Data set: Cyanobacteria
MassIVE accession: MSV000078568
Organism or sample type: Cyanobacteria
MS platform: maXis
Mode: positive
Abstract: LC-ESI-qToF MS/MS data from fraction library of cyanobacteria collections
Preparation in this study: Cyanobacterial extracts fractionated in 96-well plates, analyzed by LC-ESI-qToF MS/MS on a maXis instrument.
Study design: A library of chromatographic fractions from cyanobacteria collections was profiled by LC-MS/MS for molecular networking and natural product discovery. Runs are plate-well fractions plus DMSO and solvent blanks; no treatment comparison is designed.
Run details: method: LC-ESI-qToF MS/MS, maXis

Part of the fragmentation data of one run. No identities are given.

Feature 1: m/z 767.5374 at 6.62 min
strong (>30%): 145.0135 168.9351 177.0523 259.1679 272.7736 427.2163 488.3280 513.2458 528.7733 562.3145 690.9972 693.3790 723.4417 729.5455

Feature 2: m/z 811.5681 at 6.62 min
strong (>30%): 187.1146 271.2669 290.1583 362.2319 368.0890 463.2771 537.3341 584.3498 688.4412 710.8090 744.5179 750.2638 766.0797 809.5362

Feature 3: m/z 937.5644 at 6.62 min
strong (>30%): 109.1027 110.0569 353.0930 418.2709 448.2265 563.2919 563.8352 629.3463 773.4238 790.4389 893.4952 894.4677 894.5328 919.4951

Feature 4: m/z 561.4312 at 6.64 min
strong (>30%): 156.1461 275.1685 310.0778 431.2350 447.2186 450.2344 506.2894 559.1563 559.3107
medium (5-30%): 276.1135 301.9171 411.6904 448.2137 528.8188

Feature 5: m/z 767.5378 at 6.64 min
strong (>30%): 339.2037 367.1348 374.1275 385.1757 387.2557 416.5100 580.3774 595.2928 693.3816 697.1595 697.2116 699.1644 765.4940 765.5406

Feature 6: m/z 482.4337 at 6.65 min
strong (>30%): 283.1737 465.3753
medium (5-30%): 133.0871 177.1079 298.1938 320.7560 323.1916 348.0880 465.3083 466.1323 466.3766 467.3914 479.3158 480.3002

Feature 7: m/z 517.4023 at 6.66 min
strong (>30%): 188.0032 200.0926 203.1107 208.1739 209.1853 236.1862 251.1785 254.1428 269.7055 271.1635 276.1552 361.2666 446.7277 515.2534

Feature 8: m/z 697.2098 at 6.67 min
strong (>30%): 415.1203 421.1029 617.1979 618.1971 619.1951 661.1849 662.1924 663.1895
medium (5-30%): 362.2297 419.1126 459.1134 559.2100 620.2046 665.1900

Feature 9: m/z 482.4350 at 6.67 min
strong (>30%): 283.1730 465.3791 466.3802
medium (5-30%): 133.0838 177.1089 210.1235 235.1840 239.1718 284.1819 357.2076 359.0607 370.7552 444.3080 480.5087

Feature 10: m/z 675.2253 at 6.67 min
strong (>30%): 166.0311 195.0560 198.0554
medium (5-30%): 180.0456 181.0524 184.0403 196.0585 199.0587 215.0822 311.2707 374.1033 437.1283 453.1444 639.2049

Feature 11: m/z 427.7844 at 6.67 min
strong (>30%): 100.1112 116.0707 123.0298 123.9986 154.0679 182.0600 183.0683 271.1615 329.1846 355.2600 386.2390 397.3040 411.2970 418.7513

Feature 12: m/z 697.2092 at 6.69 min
strong (>30%): 617.1980 618.1951 661.1887
medium (5-30%): 355.2831 362.7397 385.2501 459.1046 579.2227 619.1925 620.2013 662.1915 663.1818 664.1670 685.5063
